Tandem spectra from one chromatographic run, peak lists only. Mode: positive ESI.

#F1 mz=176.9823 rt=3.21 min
major (above 25% of base peak):
176.980, 174.974, 158.971, 156.965, 150.954, 140.961, 138.964, 122.949, 120.953, 101.950
moderate (5-25%):
170.961, 168.964, 157.967, 154.956, 145.949, 139.951, 136.016, 121.956, 121.059, 120.925, 118.964, 100.952

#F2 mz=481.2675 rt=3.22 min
major (above 25% of base peak):
481.264
moderate (5-25%):
445.830, 444.209, 427.264, 421.427, 418.869, 404.386, 402.795, 397.869, 388.858, 371.099, 342.814, 327.080, 309.268, 286.035, 276.095, 219.061, 171.146, 133.057, 129.063, 120.084, 115.090

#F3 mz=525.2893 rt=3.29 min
major (above 25% of base peak):
525.291
moderate (5-25%):
485.806, 474.815, 468.810, 454.825, 451.309, 446.784, 433.408, 421.652, 418.816, 415.844, 413.255, 408.813, 390.866, 387.823, 384.760, 379.136, 369.177, 347.896, 342.320, 230.071, 153.007

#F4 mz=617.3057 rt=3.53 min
major (above 25% of base peak):
617.301, 608.788, 507.771, 487.224, 486.230, 262.140, 159.091
moderate (5-25%):
603.284, 544.289, 543.280, 534.786, 516.304, 513.311, 510.838, 451.314, 434.755, 434.253, 415.240, 257.128, 204.097, 160.096, 149.050

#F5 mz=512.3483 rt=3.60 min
major (above 25% of base peak):
284.197, 171.113, 143.116, 116.071
moderate (5-25%):
461.295, 412.139, 395.486, 386.894, 382.845, 357.144, 343.415, 332.389, 286.921, 242.186, 239.173, 229.155, 227.175, 221.133, 199.182, 172.116, 167.936, 129.102

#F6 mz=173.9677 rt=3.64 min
major (above 25% of base peak):
157.962, 156.962, 142.981, 138.954, 133.979, 124.976
moderate (5-25%):
162.974, 153.971, 145.956, 144.986, 143.984, 140.963, 139.018, 135.947, 125.973, 120.954, 115.967, 110.009, 107.960, 106.966, 102.093, 97.959

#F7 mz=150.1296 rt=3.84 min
major (above 25% of base peak):
135.104, 134.097
moderate (5-25%):
150.130, 142.923, 138.085, 136.109, 134.939, 133.112, 120.079, 118.069, 116.930, 107.080, 106.066, 105.068, 93.070, 92.057
minor (below 5%):
148.114, 137.051, 135.159, 123.097, 117.009

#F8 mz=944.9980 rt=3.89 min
major (above 25% of base peak):
945.005, 927.566, 855.390, 815.177, 811.822, 794.714, 785.786, 781.618, 764.856, 718.030, 705.003, 552.989, 427.277, 420.178, 377.127, 316.676, 241.097, 172.062, 158.965

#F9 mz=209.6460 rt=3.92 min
major (above 25% of base peak):
191.943, 168.926, 133.979, 106.963
moderate (5-25%):
190.965, 189.983, 186.939, 182.952, 174.950, 172.963, 169.943, 161.062, 153.966, 149.977, 142.987, 139.977, 128.988, 124.975, 119.960, 115.967, 108.080, 97.963

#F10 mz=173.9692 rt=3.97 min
major (above 25% of base peak):
156.964, 146.968, 142.985, 138.949, 134.974, 133.981, 117.933, 106.962, 104.031, 97.959
moderate (5-25%):
158.968, 157.973, 152.949, 128.938, 122.950, 120.954, 118.936, 116.045, 115.970, 111.961, 110.975, 98.962

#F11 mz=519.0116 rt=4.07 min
major (above 25% of base peak):
507.500, 498.498, 480.477, 464.871, 451.490, 424.485, 421.799, 395.483, 379.969
moderate (5-25%):
475.843, 463.816, 461.193, 448.839, 438.831, 433.492, 427.392, 424.652, 421.999, 398.787, 271.121, 255.127, 244.029

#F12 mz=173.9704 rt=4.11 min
major (above 25% of base peak):
164.960, 157.961, 156.964, 154.958, 146.089, 145.954, 142.985, 139.954, 138.953, 136.977, 134.983, 134.943, 133.978, 124.975, 120.927, 116.931, 116.010, 115.971, 104.946, 101.952, 97.994, 97.964

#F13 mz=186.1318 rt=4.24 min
major (above 25% of base peak):
143.983, 133.980, 124.975, 97.959
moderate (5-25%):
182.958, 179.963, 170.967, 167.039, 166.944, 157.998, 142.984, 142.969, 139.991, 139.929, 135.975, 125.975, 116.968, 115.966, 114.962, 105.982, 101.969, 100.962

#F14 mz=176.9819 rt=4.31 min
major (above 25% of base peak):
176.979, 174.977, 158.970, 156.963, 140.960, 138.962, 138.949, 123.952, 122.949, 120.954
moderate (5-25%):
168.925, 157.966, 154.973, 153.074, 141.963, 139.960, 132.067, 121.954, 116.931, 113.968, 102.958, 101.951

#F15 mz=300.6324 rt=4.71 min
major (above 25% of base peak):
296.115, 262.148, 253.136, 244.134, 235.126, 230.121, 226.121, 107.089
moderate (5-25%):
258.940, 249.249, 245.134, 243.759, 217.109, 213.099, 204.111, 152.034, 150.010, 147.109, 109.102, 105.071

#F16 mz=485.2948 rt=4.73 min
major (above 25% of base peak):
430.297, 412.283, 337.249
moderate (5-25%):
483.746, 452.028, 437.536, 431.303, 424.952, 413.285, 404.806, 393.660, 390.905, 377.846, 370.869, 370.203, 362.080, 338.247, 323.222, 322.915, 319.242, 275.930, 109.117

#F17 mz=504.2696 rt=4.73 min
major (above 25% of base peak):
504.264
moderate (5-25%):
493.291, 486.235, 476.533, 460.287, 425.350, 424.841, 412.911, 408.350, 382.888, 364.329, 341.853, 331.225, 322.346, 286.890, 256.171, 240.183, 187.113, 182.194, 170.026, 144.014, 133.098

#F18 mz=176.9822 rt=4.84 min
major (above 25% of base peak):
176.981, 174.979, 158.972, 156.964, 140.959, 138.955, 122.952
moderate (5-25%):
166.960, 163.916, 157.965, 152.983, 150.941, 142.957, 141.964, 141.945, 135.975, 134.941, 126.974, 120.949, 120.930, 109.963, 101.950

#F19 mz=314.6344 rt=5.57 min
major (above 25% of base peak):
303.267, 289.125, 261.117, 233.082, 228.979, 210.968, 192.957, 180.145, 179.141, 172.951, 158.932, 154.942, 136.932
moderate (5-25%):
294.902, 281.122, 271.114, 254.006, 237.271, 233.014, 174.954, 133.104, 109.064

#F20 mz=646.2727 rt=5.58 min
major (above 25% of base peak):
542.233, 541.229
moderate (5-25%):
642.998, 575.241, 555.378, 545.228, 540.161, 531.757, 530.803, 525.187, 523.214, 495.801, 481.276, 461.310, 422.887, 422.355, 388.298, 387.298, 339.058, 295.229, 222.129, 171.113

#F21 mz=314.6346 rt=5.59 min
major (above 25% of base peak):
312.909, 261.115, 210.969, 192.958, 179.142, 154.941, 136.931
moderate (5-25%):
312.947, 303.269, 252.105, 245.873, 240.100, 236.065, 228.981, 224.082, 218.069, 210.053, 189.054, 167.992, 124.037, 93.070, 71.008

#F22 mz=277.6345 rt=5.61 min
major (above 25% of base peak):
254.990, 192.956, 184.074, 181.030, 119.083, 112.990, 104.107
moderate (5-25%):
256.955, 248.112, 231.943, 217.939, 186.941, 182.820, 172.932, 165.029, 159.118, 158.932, 141.964, 140.144, 131.003, 128.041, 105.068

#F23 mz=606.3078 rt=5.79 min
major (above 25% of base peak):
476.243, 387.292, 313.248, 306.213, 281.174, 210.147, 189.125, 184.075, 183.117, 173.025, 164.144, 151.147, 131.087, 129.068, 104.104, 93.070
moderate (5-25%):
448.182, 253.154, 250.183, 201.136, 169.106, 157.121

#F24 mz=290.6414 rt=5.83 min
major (above 25% of base peak):
192.954, 184.073, 112.993, 104.107
moderate (5-25%):
249.911, 238.914, 233.896, 230.935, 217.056, 214.924, 212.918, 200.944, 180.959, 177.052, 162.939, 158.039, 157.808, 131.086, 117.072, 107.971, 107.083, 104.110

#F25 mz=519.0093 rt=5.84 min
major (above 25% of base peak):
507.504, 498.496, 442.471, 184.073, 104.105
moderate (5-25%):
517.303, 517.294, 508.017, 499.032, 496.807, 480.493, 463.820, 451.493, 440.170, 428.874, 424.480, 413.254, 412.850, 403.826, 368.978, 251.131, 146.987

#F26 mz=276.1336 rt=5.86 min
major (above 25% of base peak):
252.942, 249.959, 239.937, 234.933, 233.954, 232.914, 230.935, 209.961, 205.044, 198.133, 192.951, 185.928, 184.072, 180.951, 163.015, 161.077, 130.999, 118.933, 112.991, 109.101, 104.107, 103.876

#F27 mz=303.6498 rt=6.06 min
major (above 25% of base peak):
296.061, 249.117, 240.096, 232.923, 228.991, 214.091, 213.242, 212.237, 208.039, 184.071, 180.960, 169.101, 169.045, 167.040, 166.061, 158.043, 131.108, 131.086, 125.016, 125.000, 112.993, 104.108

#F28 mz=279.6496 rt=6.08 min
major (above 25% of base peak):
260.939, 257.108, 250.917, 250.113, 243.129, 240.103, 228.980, 226.912, 223.076, 216.925, 191.944, 185.073, 184.076, 180.958, 162.942, 160.144, 139.032, 131.000, 125.003, 124.122, 112.991, 104.108

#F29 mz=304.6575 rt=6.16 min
major (above 25% of base peak):
240.103, 221.089, 212.239, 184.072, 181.027, 136.933
moderate (5-25%):
280.937, 279.127, 228.974, 223.888, 212.045, 210.967, 205.127, 205.010, 201.117, 185.085, 166.061, 158.040, 119.082, 118.916, 107.081, 107.050

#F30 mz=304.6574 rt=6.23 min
major (above 25% of base peak):
296.053, 280.940, 276.003, 266.128, 262.930, 251.106, 240.102, 231.961, 210.966, 198.966, 192.958, 184.073, 180.954, 167.039, 158.043, 139.033, 138.936, 131.090, 130.024, 112.992, 105.072, 104.109

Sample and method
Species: Acropora yongei
Mass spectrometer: maXis
Run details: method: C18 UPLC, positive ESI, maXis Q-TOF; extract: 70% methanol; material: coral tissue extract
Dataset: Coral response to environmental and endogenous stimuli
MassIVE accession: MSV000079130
